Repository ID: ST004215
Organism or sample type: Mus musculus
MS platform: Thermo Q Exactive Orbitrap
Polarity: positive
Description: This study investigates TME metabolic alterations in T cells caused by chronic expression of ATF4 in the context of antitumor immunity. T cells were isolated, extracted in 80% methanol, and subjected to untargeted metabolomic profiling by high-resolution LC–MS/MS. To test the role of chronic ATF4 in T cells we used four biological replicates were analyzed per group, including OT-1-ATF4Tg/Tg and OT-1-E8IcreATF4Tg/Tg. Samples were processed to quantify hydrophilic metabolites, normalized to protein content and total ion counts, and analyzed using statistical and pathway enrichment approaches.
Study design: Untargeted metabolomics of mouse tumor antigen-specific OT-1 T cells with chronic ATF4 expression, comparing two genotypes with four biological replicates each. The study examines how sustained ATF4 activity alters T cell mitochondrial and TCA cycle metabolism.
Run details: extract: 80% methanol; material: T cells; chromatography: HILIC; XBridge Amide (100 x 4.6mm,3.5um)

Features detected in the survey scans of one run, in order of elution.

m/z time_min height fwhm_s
454.1592 10.40 3.0e4 7
80.9930 10.40 2.9e4 25
157.1697 10.40 2.9e4 98
217.1181 10.40 2.2e4 27
160.1161 10.40 2.0e4 17
150.0643 10.42 3.5e5 10
164.1279 10.42 3.1e5 19
148.0651 10.42 2.5e5 10
178.1224 10.42 1.1e5 117
147.0840 10.42 7.8e4 12
198.7105 10.42 7.1e4 57
184.1078 10.42 6.9e4 95
768.1199 10.42 6.7e4 8
198.0871 10.42 5.2e4 46
148.0818 10.42 4.9e4 8
222.1122 10.42 4.4e4 83
102.0661 10.42 3.3e4 49
587.1743 10.42 3.0e4 12
64.5264 10.42 2.5e4 20
183.1490 10.42 2.5e4 73
244.1186 10.42 2.2e4 60
224.1391 10.42 2.0e4 29
190.1435 10.42 2.0e4 76
86.0600 10.45 2.7e5 22
87.0440 10.45 2.4e5 19
207.9980 10.45 1.3e5 30
114.0913 10.45 5.8e4 24
216.0975 10.45 2.7e4 97
185.0321 10.48 4.0e5 24
60.0639 10.48 4.2e4 90
582.0596 10.51 6.1e4 10
598.0336 10.51 5.2e4 8
209.9562 10.51 3.6e4 24
162.0758 10.54 2.0e5 27
88.1120 10.54 1.1e5 326
132.1200 10.54 8.5e4 20
193.9824 10.54 8.0e4 22
145.1082 10.54 7.4e4 14
178.0085 10.54 6.5e4 22
222.9879 10.54 4.4e4 10
226.1545 10.54 4.1e4 52
225.2069 10.54 3.2e4 70
83.0628 10.54 2.7e4 25
122.0634 10.54 2.5e4 124
196.1331 10.54 2.3e4 22
123.0998 10.54 1.9e4 22
181.1081 10.54 1.7e4 22
210.1234 10.54 1.6e4 29
169.0580 10.57 1.3e5 20
207.0140 10.57 9.2e4 12
155.1176 10.57 7.9e4 93
191.0400 10.57 7.2e4 10
147.0702 10.57 5.2e4 12
132.1161 10.57 3.1e4 14
451.0844 10.57 2.3e4 7
269.1069 10.57 2.0e4 32
136.0215 10.57 1.9e4 49
106.0684 10.57 1.8e4 19
165.9876 10.59 4.0e4 22
160.9013 10.59 2.5e4 8
144.9272 10.59 2.4e4 8
218.9428 10.59 2.1e4 12
431.3866 10.59 2.1e4 7
168.0915 10.59 1.9e4 20
163.0863 10.59 1.8e4 19
159.0996 10.59 1.6e4 14
375.1137 10.62 1.8e5 8
258.0985 10.62 7.2e4 20
118.0822 10.62 6.0e4 44
316.1624 10.62 6.0e4 20
208.1077 10.62 4.8e4 88
149.0803 10.62 4.2e4 22
80.9478 10.62 3.1e4 8
150.0135 10.62 3.0e4 19
362.0830 10.62 2.7e4 15
98.0600 10.62 1.9e4 31
192.1017 10.62 1.7e4 25
385.1280 10.65 1.2e5 20
147.0841 10.65 6.8e4 75
133.0542 10.65 4.7e4 24
260.0525 10.65 2.9e4 20
114.1276 10.65 2.5e4 65
212.1390 10.65 2.2e4 51
113.0344 10.65 2.2e4 50
180.1017 10.65 1.9e4 14
169.0969 10.68 6.9e4 485
105.0698 10.68 2.6e4 56
348.0170 10.68 2.4e4 19
144.9819 10.68 1.8e4 43
148.1159 10.68 1.7e4 22
652.0506 10.71 3.8e4 26
741.1204 10.71 3.4e4 7
138.0547 10.71 3.2e4 42
132.0971 10.73 2.1e5 63
668.0250 10.73 6.0e4 22
713.1296 10.73 5.7e4 10
204.0860 10.73 4.8e4 26
285.2165 10.73 2.6e4 15
630.0687 10.76 1.6e5 12
740.1402 10.76 1.5e5 10
